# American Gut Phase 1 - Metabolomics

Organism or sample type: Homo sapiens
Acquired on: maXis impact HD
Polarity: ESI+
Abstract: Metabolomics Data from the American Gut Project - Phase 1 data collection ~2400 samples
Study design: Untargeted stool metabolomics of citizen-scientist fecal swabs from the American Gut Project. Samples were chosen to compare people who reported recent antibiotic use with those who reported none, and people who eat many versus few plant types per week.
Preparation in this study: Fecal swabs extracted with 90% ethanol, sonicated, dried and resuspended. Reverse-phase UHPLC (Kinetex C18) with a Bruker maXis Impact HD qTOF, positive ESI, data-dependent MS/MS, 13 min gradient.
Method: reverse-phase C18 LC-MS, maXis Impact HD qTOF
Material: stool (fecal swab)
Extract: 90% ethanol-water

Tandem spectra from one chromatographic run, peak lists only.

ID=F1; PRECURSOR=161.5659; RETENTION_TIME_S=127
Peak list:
	100.0245 14
	100.9892 60
	101.9933 24
	113.0322 28
	118.9960 21
	126.0394 98
	132.9684 31
	135.0483 22
	137.9957 15
	139.0496 100
	140.0531 23
	142.9941 17
	145.0168 70
	148.0558 44
//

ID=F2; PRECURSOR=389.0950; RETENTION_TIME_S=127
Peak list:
	114.0563 5
	126.0534 7
	149.9795 4
	179.0625 8
	201.0733 7
	207.0573 5
	208.0595 14
	214.9411 5
	230.0410 5
	231.0271 5
	235.0498 22
	240.8906 4
	263.0454 42
	264.0425 5
	290.9327 7
	291.0414 21
	292.8477 6
	309.0467 100
	310.0530 19
	327.0591 7
	356.8717 6
	367.0047 5
	369.1039 7
	370.9303 5
	371.0836 10
	371.2333 7
	386.1616 6
	389.0990 90
//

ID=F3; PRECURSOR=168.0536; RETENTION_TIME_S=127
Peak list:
	84.9574 15
	97.9695 8
	126.0430 16
	133.0312 10
	139.0533 25
	139.9788 8
	141.0178 9
	143.9955 7
	148.0526 16
	149.9782 6
	150.0530 8
	162.0058 7
	163.0237 5
	168.0525 100
//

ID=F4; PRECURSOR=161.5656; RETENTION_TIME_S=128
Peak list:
	84.9543 15
	90.9007 13
	117.0411 24
	118.9824 12
	126.0424 13
	138.0290 9
	139.0507 72
	139.1691 17
	139.9799 17
	143.0008 19
	145.0169 31
	148.0536 100
	155.8475 32
	159.0254 15
//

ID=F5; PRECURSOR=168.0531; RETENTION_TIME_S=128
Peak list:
	84.9584 19
	104.9603 7
	109.0610 9
	125.9835 7
	126.0427 18
	135.0555 15
	138.0317 7
	139.0510 23
	140.9519 4
	142.0344 12
	146.0385 5
	148.0550 18
	150.0511 6
	163.0273 5
	168.0526 100
//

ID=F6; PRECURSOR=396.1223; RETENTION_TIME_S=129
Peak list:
	108.0425 13
	121.0513 11
	137.0559 8
	156.0064 11
	177.0433 6
	218.0435 6
	239.1066 6
	240.0173 7
	240.1217 5
	257.2221 7
	262.9704 7
	266.9752 9
	297.1510 12
	298.0558 7
	300.9504 8
	301.0304 7
	302.0678 8
	303.0131 10
	303.0765 12
	330.1448 11
	335.1151 7
	347.2186 6
	353.9939 7
	378.9846 8
	394.1833 9
	396.1256 100
//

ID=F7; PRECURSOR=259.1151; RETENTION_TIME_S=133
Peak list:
	120.0321 6
	146.8212 6
	147.0758 10
	147.9521 6
	158.0790 9
	160.0582 11
	168.0849 12
	180.0924 9
	196.1092 10
	212.1041 7
	224.1696 6
	240.1011 77
	241.1058 27
	259.1161 100
//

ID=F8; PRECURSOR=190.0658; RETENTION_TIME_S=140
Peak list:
	104.0307 7
	104.9770 7
	125.1076 10
	125.9718 7
	126.0428 11
	126.1636 5
	133.0147 7
	144.9752 5
	145.0140 5
	161.0639 21
	163.0268 9
	169.0494 4
	178.9984 5
	190.0664 100
//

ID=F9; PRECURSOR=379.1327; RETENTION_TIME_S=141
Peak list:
	74.9286 4
	84.0777 3
	114.9460 3
	117.0715 3
	136.9743 3
	159.0348 4
	170.0351 3
	185.0026 3
	186.9153 3
	187.0276 3
	225.0542 3
	227.0445 3
	253.1650 3
	261.1270 3
	262.1351 4
	268.9453 4
	293.0732 3
	294.8413 4
	319.1337 24
	319.9183 3
	321.3627 4
	328.8954 3
	333.0824 3
	335.1426 4
	356.9940 3
	363.6565 3
	377.1427 100
	379.1311 42
//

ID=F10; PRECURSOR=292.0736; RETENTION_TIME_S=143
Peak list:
	92.0480 1
	94.0536 2
	95.0577 3
	96.0428 2
	96.0593 2
	108.0440 5
	115.9596 1
	132.0803 1
	134.0587 19
	135.0604 2
	136.0768 3
	162.0646 5
	184.0863 5
	185.0717 1
	193.1339 1
	198.0236 9
	207.0261 2
	212.9969 1
	220.0152 2
	226.0960 18
	227.0953 4
	230.0785 1
	232.0598 1
	240.9874 2
	266.0899 1
	280.7877 2
	290.1273 2
	292.0739 100
//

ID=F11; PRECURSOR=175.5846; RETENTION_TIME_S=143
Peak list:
	133.9259 9
	145.9286 16
	151.0209 12
	153.0841 100
	156.0643 10
	163.0191 11
	167.0433 21
//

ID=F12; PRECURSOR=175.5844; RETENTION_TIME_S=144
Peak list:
	85.0393 38
	100.9905 39
	104.0210 27
	133.9288 33
	139.0690 72
	152.0376 28
	153.0864 100
	156.9630 33
	158.0864 28
	163.0148 34
//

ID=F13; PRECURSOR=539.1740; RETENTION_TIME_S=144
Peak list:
	142.9345 4
	161.1328 6
	221.0754 5
	230.9465 7
	239.0835 4
	251.1219 6
	274.0742 7
	279.1868 5
	292.0755 7
	302.9569 7
	307.0561 10
	332.9480 6
	338.2516 6
	354.9137 5
	356.1016 5
	361.0350 5
	364.0424 5
	366.0333 4
	374.9858 5
	419.2178 7
	420.1274 4
	439.2195 5
	440.2605 6
	495.1825 5
	508.4731 5
	523.2542 4
	536.0532 4
	539.1774 100
//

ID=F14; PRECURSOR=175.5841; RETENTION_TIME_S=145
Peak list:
	98.0942 9
	117.0575 12
	118.9963 20
	133.9229 16
	134.0506 15
	139.0677 27
	152.1422 9
	152.1590 14
	152.8094 10
	153.0815 100
	154.0654 17
	163.0164 19
	164.0221 31
//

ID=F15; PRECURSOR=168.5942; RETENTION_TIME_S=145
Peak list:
	81.8972 63
	103.0288 43
	107.0508 73
	112.1095 100
	114.1064 57
	114.1247 51
	123.0087 33
	123.0820 59
	144.9892 51
	148.0462 59
	159.8295 75
	163.0166 80
	164.0215 43
	165.0146 71
//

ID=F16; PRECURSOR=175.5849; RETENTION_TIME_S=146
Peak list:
	83.0693 22
	98.0960 45
	104.0281 33
	121.0596 27
	123.0411 38
	128.1079 21
	132.9562 26
	134.9780 20
	143.0566 15
	149.0059 26
	151.9365 23
	153.0818 100
	155.8688 15
	157.1049 22
	167.0673 16
//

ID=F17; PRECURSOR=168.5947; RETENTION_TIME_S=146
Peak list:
	86.0951 15
	86.9726 15
	91.0486 18
	104.0254 24
	112.1095 43
	113.1113 15
	114.1275 43
	117.0523 28
	139.0067 22
	140.1381 62
	141.9717 31
	146.0754 64
	151.0167 16
	152.0215 23
	160.0932 100
	163.0198 54
	164.0055 17
	164.0230 11
	165.0159 19
	166.8824 15
//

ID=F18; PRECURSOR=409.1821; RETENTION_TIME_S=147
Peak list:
	167.0696 1
	231.0878 3
	251.0708 1
	277.1017 1
	323.2015 1
	331.1717 1
	353.0037 1
	363.1584 3
	364.1656 1
	373.9855 1
	384.8633 1
	391.1253 1
	407.1888 100
	409.1815 90
//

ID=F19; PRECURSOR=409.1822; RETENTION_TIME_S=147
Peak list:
	195.9353 1
	196.9885 1
	211.9661 1
	213.9715 1
	225.0607 1
	240.0257 1
	251.0524 1
	251.0852 1
	256.0387 1
	271.8551 1
	275.1068 2
	280.1289 1
	305.1501 1
	324.9475 1
	344.9959 1
	349.1860 2
	350.1791 2
	358.2480 1
	370.0468 1
	371.9642 1
	375.8288 1
	407.1883 79
	409.1829 100
//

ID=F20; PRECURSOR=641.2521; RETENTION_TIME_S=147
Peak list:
	89.0583 20
	133.0846 26
	134.0887 2
	156.0092 8
	157.0139 1
	177.1091 9
	221.1384 4
	239.1447 2
	265.1653 1
	271.0285 14
	272.0343 4
	283.1751 2
	327.2068 2
	371.2263 100
	372.2285 18
	373.2318 5
//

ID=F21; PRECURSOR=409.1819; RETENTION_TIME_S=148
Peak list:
	349.1825 12
	350.1884 2
	407.1014 1
	407.1878 100
	409.1834 25
//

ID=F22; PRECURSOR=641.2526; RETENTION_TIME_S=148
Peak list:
	89.0573 19
	118.9660 1
	133.0847 19
	134.0885 1
	151.1019 2
	156.0112 12
	157.0115 2
	158.0070 2
	177.1094 9
	178.1134 2
	222.1368 1
	239.1463 2
	265.1673 2
	271.0302 18
	272.0331 2
	273.0280 1
	283.1737 2
	329.2064 1
	350.9733 1
	355.8138 1
	367.0607 1
	371.2281 100
	372.2286 18
	373.2322 3
	405.9777 1
	440.2278 2
	583.1532 1
	613.0652 1
//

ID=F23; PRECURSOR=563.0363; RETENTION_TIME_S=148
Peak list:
	145.0987 4
	156.0089 7
	206.1481 7
	238.0821 6
	240.0253 4
	246.0241 5
	257.0887 5
	271.0385 11
	290.0112 4
	291.7066 6
	292.0709 8
	293.0148 100
	293.0969 4
	294.0190 10
	295.0059 15
	296.1558 4
	311.0164 4
	327.9894 4
	334.0356 4
	344.9956 7
	350.1621 5
	433.9072 4
	460.8368 5
	481.2090 6
	481.2547 7
	485.2880 6
	545.0399 4
	556.3274 7
//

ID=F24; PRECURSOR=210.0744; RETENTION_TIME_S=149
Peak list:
	81.0355 3
	108.0432 3
	110.0284 1
	110.0575 1
	111.0619 2
	120.0491 2
	123.9670 2
	135.9101 1
	136.0371 30
	137.0419 4
	138.1778 1
	148.0192 2
	148.0533 1
	150.0829 1
	154.0504 1
	155.0534 2
	155.9724 1
	159.0534 2
	166.0858 5
	167.0867 1
	183.0760 4
	189.0283 1
	191.0283 2
	192.0107 6
	192.0649 51
	193.0641 7
	197.0157 2
	210.0749 100
//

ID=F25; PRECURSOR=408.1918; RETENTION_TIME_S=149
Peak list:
	349.1825 51
	350.1863 12
	408.1917 100
//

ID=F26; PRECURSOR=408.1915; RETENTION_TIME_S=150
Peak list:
	349.1822 62
	350.1825 8
	408.1932 100
//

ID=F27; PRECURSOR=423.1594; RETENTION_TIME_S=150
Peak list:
	85.0079 4
	132.0788 3
	170.0644 3
	210.0765 3
	230.0807 3
	233.0638 5
	239.0775 3
	254.0715 6
	267.0661 4
	268.0580 3
	282.1072 4
	283.0991 3
	289.0864 3
	298.7144 4
	305.1334 4
	305.1487 5
	306.1671 3
	309.0735 3
	321.1163 6
	331.0621 3
	355.1990 3
	363.1569 13
	378.0922 3
	400.0807 3
	403.1147 3
	405.8636 3
	421.1662 100
	423.1572 47
//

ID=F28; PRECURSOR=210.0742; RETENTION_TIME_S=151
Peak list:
	80.0500 4
	108.0435 8
	125.9822 4
	136.0380 64
	137.0425 5
	148.0217 29
	155.1518 2
	156.1425 2
	164.0147 3
	164.0632 3
	165.0185 3
	166.0620 4
	181.0181 5
	187.0358 5
	191.9834 4
	192.0121 30
	192.0626 77
	193.0781 8
	210.0732 100
//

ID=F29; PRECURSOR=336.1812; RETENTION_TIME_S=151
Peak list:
	88.0731 5
	105.1068 4
	139.0530 4
	158.1565 22
	176.8989 5
	178.0279 4
	179.0347 25
	181.0326 12
	181.0790 3
	191.0355 23
	192.0404 7
	193.0287 4
	195.0352 4
	205.0528 3
	207.0523 4
	209.1236 4
	228.9420 6
	234.8448 7
	240.0470 4
	247.0976 91
	248.1048 9
	249.0632 4
	249.0953 19
	251.9897 3
	288.9717 5
	332.8619 3
	334.1648 3
	336.1805 100
//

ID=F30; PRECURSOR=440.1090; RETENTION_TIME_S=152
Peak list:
	170.0751 4
	207.8948 5
	224.9467 6
	235.0847 8
	236.0919 39
	251.0904 4
	253.0515 6
	264.0898 46
	265.0927 11
	266.7531 5
	268.0859 4
	293.1428 5
	296.0767 11
	299.0797 5
	300.0988 6
	301.1443 7
	313.1041 7
	329.1428 10
	357.1278 10
	358.1349 20
	421.0972 100
	421.4266 4
	422.0980 31
	423.1049 8
	424.0918 4
	437.2058 6
	438.1852 9
	440.1037 22
//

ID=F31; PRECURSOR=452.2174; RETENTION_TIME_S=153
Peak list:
	85.0248 7
	86.0968 8
	108.0407 9
	162.9135 6
	165.0523 6
	170.9675 6
	240.9002 10
	275.0893 6
	292.0679 26
	303.1138 10
	305.1570 9
	310.1951 7
	319.1252 5
	346.0956 5
	349.1742 7
	357.9902 8
	363.1521 6
	375.2093 6
	385.9672 5
	390.3916 9
	394.2031 7
	407.1878 17
	408.1959 5
	426.7571 9
	437.2635 5
	450.1242 9
	450.6838 6
	452.2171 100
//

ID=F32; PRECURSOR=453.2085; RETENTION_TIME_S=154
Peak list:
	189.0345 1
	198.0179 1
	268.2174 1
	270.1103 1
	274.0191 1
	274.0623 1
	275.1124 1
	292.0746 7
	303.1021 1
	348.8442 1
	349.1801 3
	356.2929 1
	404.4322 1
	407.1882 2
	423.8585 1
	440.1242 1
	443.4934 1
	451.2144 83
	453.2091 100
//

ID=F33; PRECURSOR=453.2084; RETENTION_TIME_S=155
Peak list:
	292.0715 3
	363.1948 1
	393.2097 6
	394.2130 1
	395.2154 1
	451.2129 89
	453.2084 100
//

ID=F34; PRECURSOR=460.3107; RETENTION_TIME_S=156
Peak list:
	81.0305 4
	89.0580 10
	133.0818 9
	147.0473 6
	156.0362 6
	161.0481 6
	177.1111 8
	181.8861 5
	207.1196 7
	210.0880 6
	221.1312 5
	223.0207 4
	235.1149 5
	265.1593 7
	275.1063 4
	311.2148 5
	313.2104 4
	318.0900 6
	321.0415 6
	367.1974 4
	373.7304 4
	406.1835 4
	415.2519 36
	416.2556 5
	426.2053 11
	443.2121 9
	445.2050 6
	460.3104 100
//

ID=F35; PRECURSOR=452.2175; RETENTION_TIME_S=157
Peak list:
	393.2081 55
	394.2121 8
	452.2180 100
//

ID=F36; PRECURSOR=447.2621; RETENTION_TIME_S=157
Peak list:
	87.0424 10
	89.0583 28
	103.0377 50
	103.0705 3
	119.0674 3
	131.0678 10
	133.0836 35
	147.0631 6
	163.0975 6
	175.0948 3
	177.1107 16
	191.0907 8
	192.0962 3
	207.1183 4
	235.1205 5
	251.1476 3
	323.1704 4
	371.2257 4
	383.2286 6
	384.2328 4
	385.2035 3
	393.2070 20
	401.2422 3
	411.2124 4
	429.2323 100
	430.2376 22
	431.2276 5
	447.2634 11
//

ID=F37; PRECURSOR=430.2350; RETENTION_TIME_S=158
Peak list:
	87.0431 8
	89.0585 63
	90.0606 5
	103.0372 18
	107.0708 5
	130.9946 2
	131.0669 5
	133.0845 67
	147.0628 4
	175.0938 5
	177.1102 31
	178.1132 4
	189.1307 2
	191.0905 6
	207.1210 4
	221.1383 10
	235.1152 5
	239.1473 2
	265.1651 8
	279.1423 4
	309.1918 2
	328.2065 2
	336.1847 3
	341.1769 3
	371.2278 6
	383.2297 4
	415.2521 100
	416.2555 13
//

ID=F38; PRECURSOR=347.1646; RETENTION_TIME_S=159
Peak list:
	89.0602 6
	131.9510 6
	134.0668 5
	135.0209 8
	148.0723 7
	156.1036 7
	186.1507 5
	187.1461 5
	203.0219 9
	214.0998 6
	217.1036 5
	231.1082 8
	247.0379 8
	274.0202 9
	279.9731 6
	288.1464 7
	292.9215 4
	296.1444 8
	301.2142 5
	308.0049 7
	316.9133 4
	321.1081 7
	345.1548 6
	345.2349 25
	347.1674 100
//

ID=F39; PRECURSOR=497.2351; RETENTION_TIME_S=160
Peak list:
	74.9113 1
	93.0670 1
	105.0690 1
	114.0918 1
	205.0390 1
	208.0845 1
	231.8980 1
	252.0797 1
	291.0508 1
	291.1451 1
	305.1644 1
	363.9432 1
	393.1976 1
	394.2046 1
	399.9536 1
	407.1737 1
	412.4305 1
	451.2210 3
	452.2306 1
	481.2593 1
	482.2332 1
	494.8106 1
	495.1498 1
	495.2418 69
	497.2366 100
//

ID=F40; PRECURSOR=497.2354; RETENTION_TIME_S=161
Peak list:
	175.0970 1
	237.7778 1
	262.9124 1
	327.6752 1
	335.0663 1
	376.9537 1
	377.1189 1
	419.2144 1
	494.0309 1
	495.0070 1
	495.1347 1
	495.2407 59
	497.2358 100
//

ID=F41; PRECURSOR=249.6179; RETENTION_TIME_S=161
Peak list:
	89.0605 7
	126.0425 11
	135.0463 6
	139.0511 6
	145.0162 37
	148.0538 5
	150.0468 4
	161.0624 47
	163.0237 22
	171.0289 6
	174.0722 17
	175.0261 5
	177.0772 5
	180.0427 5
	181.0341 9
	183.0779 50
	189.0417 33
	205.0919 46
	206.1728 8
	207.0537 62
	208.0566 5
	221.0939 5
	225.0596 10
	227.1029 100
	231.0502 9
	233.0678 28
	234.0714 7
	242.1205 5
//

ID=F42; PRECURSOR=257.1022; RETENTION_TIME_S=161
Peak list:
	89.0573 17
	105.9609 7
	114.9521 5
	115.9524 7
	134.0270 5
	138.0317 5
	139.0293 18
	146.0330 7
	147.0358 43
	153.0178 5
	160.0438 26
	160.9911 8
	161.0428 5
	176.9863 8
	178.9970 8
	182.0527 16
	204.0038 5
	204.0742 15
	205.0111 28
	205.0695 6
	218.0917 8
	221.0652 6
	223.0265 8
	231.0157 5
	234.9366 6
	249.0371 9
	250.0393 5
	257.1032 100
//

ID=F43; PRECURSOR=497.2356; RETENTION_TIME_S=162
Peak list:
	437.2371 8
	438.2351 3
	495.2406 100
	497.2348 53
//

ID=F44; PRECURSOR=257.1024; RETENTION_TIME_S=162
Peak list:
	89.0570 19
	114.9741 11
	132.9534 16
	135.0280 10
	137.9580 17
	138.0329 23
	147.0387 33
	148.0429 13
	159.0805 12
	160.0441 29
	161.0495 11
	176.9849 16
	177.0580 13
	178.9962 15
	179.0235 11
	179.9992 12
	181.0528 16
	182.0547 46
	196.0829 10
	203.0730 24
	205.0146 36
	207.0470 15
	221.0110 11
	231.0285 12
	239.1220 11
	249.0387 19
	251.0723 10
	257.1017 100
//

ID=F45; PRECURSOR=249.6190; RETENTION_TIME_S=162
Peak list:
	89.0572 7
	107.0846 5
	126.0445 12
	132.1006 7
	138.0428 13
	139.0491 10
	145.0125 10
	161.0130 11
	161.0668 15
	163.0287 25
	181.0385 15
	183.0762 37
	189.0430 27
	196.0847 16
	205.0930 13
	207.0527 48
	208.0576 7
	209.1761 7
	225.0096 6
	227.0594 6
	227.1030 100
	233.0679 34
	234.0740 5
//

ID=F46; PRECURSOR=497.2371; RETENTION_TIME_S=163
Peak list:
	437.2361 11
	438.2372 3
	495.2407 100
	497.2372 17
//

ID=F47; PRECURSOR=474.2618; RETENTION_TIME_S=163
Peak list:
	87.0432 4
	89.0581 43
	90.0618 1
	103.0380 8
	131.0688 3
	133.0841 37
	134.0868 2
	147.0643 1
	175.0959 1
	177.1107 21
	191.0903 3
	219.1260 1
	221.1373 6
	235.1150 2
	239.1448 1
	265.1641 4
	283.1741 2
	309.1888 3
	327.2008 1
	371.2258 2
	415.2531 4
	459.2801 100
	460.2835 15
	461.2845 1
	474.2568 2
//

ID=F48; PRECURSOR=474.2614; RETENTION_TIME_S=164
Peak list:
	87.0420 8
	89.0582 55
	90.0615 2
	103.0365 13
	103.0753 1
	131.0674 3
	133.0846 59
	134.0856 3
	147.0635 2
	175.0938 4
	177.1105 24
	178.1112 2
	191.0905 2
	207.1213 1
	209.1360 1
	221.1353 7
	235.1174 3
	265.1590 3
	279.1438 2
	283.1790 3
	309.1929 3
	327.1985 3
	353.2177 2
	371.2231 2
	415.2538 7
	459.2798 100
	460.2827 14
	474.2575 2
//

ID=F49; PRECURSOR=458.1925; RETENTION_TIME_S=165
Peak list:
	89.0593 20
	123.0670 8
	125.0803 9
	133.0869 14
	138.0895 74
	139.0961 16
	168.0626 10
	177.1088 13
	182.0808 7
	204.0983 6
	209.1032 10
	221.1400 5
	227.0447 6
	281.0922 18
	286.0698 31
	299.0987 72
	301.0800 20
	304.0826 27
	307.0914 5
	317.1136 92
	318.1104 13
	319.0893 7
	321.1079 47
	323.1138 7
	329.2072 6
	428.6642 6
	440.1677 6
	458.1866 100
//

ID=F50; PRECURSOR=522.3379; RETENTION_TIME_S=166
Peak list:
	87.0428 3
	89.0583 46
	90.0621 3
	131.0693 3
	133.0846 50
	134.0888 3
	175.0936 2
	177.1110 23
	178.1145 2
	221.1373 6
	265.1636 3
	283.1751 2
	309.1884 3
	327.2000 1
	353.2159 2
	371.2254 1
	397.2407 1
	415.2528 2
	459.2808 3
	503.3061 100
	504.3085 22
	505.3110 3
	520.3328 89
	522.3366 5
//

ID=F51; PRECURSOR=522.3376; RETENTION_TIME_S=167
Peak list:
	87.0428 4
	89.0582 46
	90.0628 2
	117.0903 1
	131.0686 2
	133.0846 45
	134.0881 3
	175.0941 1
	177.1110 20
	178.1142 2
	221.1365 7
	265.1629 4
	271.1307 2
	283.1710 2
	309.1895 3
	327.1993 1
	353.2147 1
	371.2276 1
	397.2414 1
	415.2526 2
	459.2813 2
	503.3057 100
	504.3086 21
	505.3123 4
	520.3323 88
	522.3406 4
//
